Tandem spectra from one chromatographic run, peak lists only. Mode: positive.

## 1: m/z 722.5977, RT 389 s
184.073 43
185.077 19
186.077 14
285.243 36
286.244 51
287.250 17
313.274 42
314.280 37
315.276 28
362.243 9
523.475 29
524.471 59
525.478 100
542.493 18
543.487 34
579.534 13
607.533 10
705.461 14

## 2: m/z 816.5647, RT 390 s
184.073 6
631.565 70
675.534 56
758.573 5
816.571 100

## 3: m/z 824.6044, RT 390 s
184.071 13
625.518 13
766.573 100
806.641 5
824.605 93

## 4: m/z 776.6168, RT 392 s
184.073 16
591.538 29
635.545 4
718.577 56
776.614 100

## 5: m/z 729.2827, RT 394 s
184.073 22
252.270 9
264.267 26
265.266 17
265.280 9
266.275 24
339.282 8
537.524 12
547.530 37
548.530 45
549.480 8
549.545 100
550.560 10
566.536 13
566.561 13
567.547 66
603.536 8
711.595 14

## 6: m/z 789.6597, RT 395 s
184.072 6
603.534 11
604.538 100
605.552 18
731.603 12

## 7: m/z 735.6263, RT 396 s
86.097 4
125.000 11
184.073 100
184.962 5
185.075 44
497.344 6
733.229 15

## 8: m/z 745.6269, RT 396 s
184.073 17
264.269 14
265.273 11
535.531 7
546.528 7
547.530 35
549.541 5
564.536 9
565.540 40
583.547 5
727.594 100

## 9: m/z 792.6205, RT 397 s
184.073 69
605.549 13
606.554 19
607.559 82
651.537 60
734.573 100

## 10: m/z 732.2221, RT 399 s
184.073 100
185.075 9
590.521 6
591.533 8

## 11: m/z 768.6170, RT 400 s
184.073 45
627.535 100
760.588 12

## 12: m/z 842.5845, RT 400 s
657.582 70
701.553 47
842.579 100

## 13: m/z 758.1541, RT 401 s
184.073 100
185.078 7

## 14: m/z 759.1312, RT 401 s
125.000 4
184.074 100
185.077 19
605.568 4
734.564 12
756.205 6

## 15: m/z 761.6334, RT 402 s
86.097 5
125.000 11
184.072 100
184.857 7
184.961 6
185.075 40
496.340 5
497.344 5
759.160 25

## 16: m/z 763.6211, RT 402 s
184.074 100
185.077 48
186.078 36
187.082 5
761.160 5

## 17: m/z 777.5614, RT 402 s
386.277 4
387.281 3
388.291 3
391.276 4
392.289 2
592.569 15
635.553 2
636.546 48
777.561 100

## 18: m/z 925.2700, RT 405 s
264.266 4
630.620 6
631.618 16
792.674 20
793.675 100
810.677 5
811.686 41
890.640 13
891.642 73
925.275 14

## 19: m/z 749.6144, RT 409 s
184.073 66
185.076 9
361.269 6
386.276 4
587.573 5
605.546 6
606.553 100
608.505 5
609.526 4
706.483 8
732.556 5

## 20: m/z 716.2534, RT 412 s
184.070 58
536.536 14
536.552 7
575.486 61
575.513 100
575.549 22
575.576 7
601.515 82
601.544 22
609.268 34

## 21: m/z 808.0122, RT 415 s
124.998 7
146.986 7
184.074 100
185.074 13
603.527 12
603.547 8
610.563 9
625.476 6
625.517 49
627.606 7
628.583 23
651.531 28
652.547 23
653.538 18
749.508 66
749.597 95
790.645 26

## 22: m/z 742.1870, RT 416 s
184.084 5
339.305 5
561.528 17
562.541 8
562.562 35
579.549 8
580.543 6
601.523 100
603.522 4
603.543 10
627.503 4
627.530 28
627.551 28
627.581 6
683.497 50
724.609 17
724.625 6
725.504 18

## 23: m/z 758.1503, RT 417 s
184.074 100
185.074 4
236.236 4
250.250 6
264.267 6
548.537 7
560.543 30
562.566 5
576.553 5
578.545 26
603.531 60
604.560 5
739.627 7
740.606 97

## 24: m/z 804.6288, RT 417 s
184.073 4
262.253 2
264.268 4
604.525 1
605.553 7
619.567 15
624.570 10
626.583 2
642.582 3
663.564 1
689.639 1
745.584 1
746.582 4
786.607 1
804.631 100

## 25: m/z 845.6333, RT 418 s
659.599 11
660.601 100
787.604 20

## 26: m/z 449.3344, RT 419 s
59.063 52
81.073 2
123.119 2
140.136 2
338.382 4
449.341 100

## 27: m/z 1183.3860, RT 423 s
289.149 10
614.325 7
902.461 6
937.095 8
993.651 11
1050.191 10
1050.699 6
1087.347 10
1087.680 10
1120.358 40
1120.693 45
1123.728 9
1139.703 10
1173.266 12
1173.771 11
1177.710 12
1178.046 9
1183.387 100

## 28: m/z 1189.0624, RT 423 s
289.151 8
614.327 5
937.105 7
993.651 7
1050.189 8
1087.340 7
1087.674 7
1120.361 24
1120.698 30
1139.704 5
1173.268 9
1173.768 6
1177.723 8
1178.053 9
1183.388 71
1183.720 100
1184.050 7
1189.064 9

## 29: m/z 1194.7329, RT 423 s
289.149 5
614.328 4
1087.669 6
1120.357 17
1120.689 24
1123.733 4
1124.228 5
1139.700 5
1173.268 5
1177.710 6
1178.045 4
1183.385 59
1183.713 100
1184.062 4
1189.054 6
1189.394 11

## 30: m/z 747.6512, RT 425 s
124.999 8
184.072 100
185.075 42
606.547 5
745.225 11

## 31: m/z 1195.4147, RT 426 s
614.323 4
994.157 6
994.639 6
1050.698 7
1088.006 5
1121.035 36
1121.364 18
1173.766 7
1178.047 5
1178.391 9
1178.716 5
1184.058 100
1184.393 48
1184.729 6
1189.705 5
1189.733 5
1190.049 5
1195.422 5

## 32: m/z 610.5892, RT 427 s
59.063 14
252.269 1
264.269 7
282.275 1
312.257 1
313.266 1
337.280 1
338.274 1
339.287 1
534.522 4
562.553 1
574.553 4
575.497 4
592.566 12
593.514 1
608.648 1
610.589 100

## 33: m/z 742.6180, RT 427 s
264.269 20
544.548 14
562.557 38
580.577 6
601.531 8
724.605 100
742.609 66

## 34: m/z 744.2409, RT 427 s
184.073 16
603.535 100

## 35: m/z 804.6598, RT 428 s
184.073 14
746.607 100
804.653 22

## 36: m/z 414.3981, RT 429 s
338.379 100
396.450 83
414.393 34

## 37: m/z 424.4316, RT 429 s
338.378 100
364.393 12
382.405 55

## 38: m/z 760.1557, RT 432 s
184.073 100
185.077 6

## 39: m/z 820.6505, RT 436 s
184.073 22
635.588 16
679.564 53
762.600 100
788.624 10

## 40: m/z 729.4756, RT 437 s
292.300 5
293.303 5
305.285 5
306.288 5
337.273 4
338.277 4
339.289 100
340.293 97
390.277 80
391.281 78
462.299 11
463.303 14
465.317 4
587.541 10
588.544 86
711.552 14
727.232 4

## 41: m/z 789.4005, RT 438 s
125.000 8
184.073 100
185.076 40
787.102 16

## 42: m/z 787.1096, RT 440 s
184.074 100
185.077 6

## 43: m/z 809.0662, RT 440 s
184.069 6
184.079 6
264.265 36
265.270 30
266.274 11
504.337 5
614.590 6
625.586 7
626.592 6
627.589 39
628.599 100
629.617 17
630.628 6
646.608 91
667.555 5
668.572 5
750.584 16
790.640 10

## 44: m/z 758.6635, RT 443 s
264.268 14
265.272 14
266.276 5
560.570 9
576.572 5
577.574 11
578.578 33
596.586 5
740.632 100

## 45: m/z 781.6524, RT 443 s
262.253 12
263.256 9
589.576 5
600.572 6
601.574 40
603.590 6
618.577 4
619.585 22
639.569 7
640.574 100
764.643 5

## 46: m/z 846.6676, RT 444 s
184.073 11
661.612 30
788.618 100

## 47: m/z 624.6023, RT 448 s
59.064 9
250.254 5
252.272 6
264.267 21
282.282 3
353.268 6
548.544 6
576.566 9
588.576 30
606.585 77
624.607 100

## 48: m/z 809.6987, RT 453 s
262.252 9
263.256 6
264.268 9
265.271 6
611.595 15
628.603 8
629.606 45
647.616 7
791.658 100

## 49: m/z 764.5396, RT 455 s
102.129 29
495.265 15
551.329 21
607.393 34
663.454 100

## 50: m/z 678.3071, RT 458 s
177.119 5
247.208 12
551.331 13
563.551 100
607.380 9
661.423 49
661.454 20
663.437 49
663.448 20
663.472 30

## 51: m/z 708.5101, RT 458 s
439.206 4
495.265 14
551.328 18
607.387 31
663.452 59
708.509 100

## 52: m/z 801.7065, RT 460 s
264.269 12
265.272 8
591.590 7
602.588 8
603.591 37
605.607 5
620.596 8
621.601 44
639.610 6
783.654 100

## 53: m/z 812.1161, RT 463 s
184.073 54
264.268 10
265.273 9
613.623 5
614.579 8
628.595 6
629.598 8
630.615 24
631.622 100
632.585 6
632.621 18
648.631 18
649.632 98
650.638 24
752.570 11
794.659 23
795.663 5
809.641 5

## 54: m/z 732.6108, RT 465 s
308.299 4
339.289 44
340.293 67
341.296 43
392.293 23
393.295 36
394.298 23
463.300 4
590.559 6
591.568 100
714.570 6

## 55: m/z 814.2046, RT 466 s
125.000 4
184.073 100
185.076 12
796.677 5

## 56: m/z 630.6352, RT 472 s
252.268 9
264.269 100
282.279 17
600.604 7
612.608 28

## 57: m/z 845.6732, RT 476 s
184.073 8
185.076 3
186.079 2
648.627 10
660.600 9
666.633 25
787.663 3
810.675 3
828.689 23
845.674 100

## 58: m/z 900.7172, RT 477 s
184.072 9
715.659 11
842.662 100
900.705 36

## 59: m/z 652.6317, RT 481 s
264.267 14
547.475 6
604.603 6
616.600 12
616.627 4
634.626 100
652.641 85

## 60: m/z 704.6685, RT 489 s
59.063 11
59.085 1
184.072 2
262.258 1
313.273 2
339.298 1
340.292 1
392.300 2
419.248 1
419.261 1
563.519 2
563.564 1
589.543 1
628.612 3
646.601 1
646.631 1
687.539 1
704.663 100

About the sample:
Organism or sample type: Mus musculus
Sample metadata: material: sciatic nerve; time: 24 weeks of age; strain: C57BL/6; treatment: high-fat diet, diet reversed to control
Study: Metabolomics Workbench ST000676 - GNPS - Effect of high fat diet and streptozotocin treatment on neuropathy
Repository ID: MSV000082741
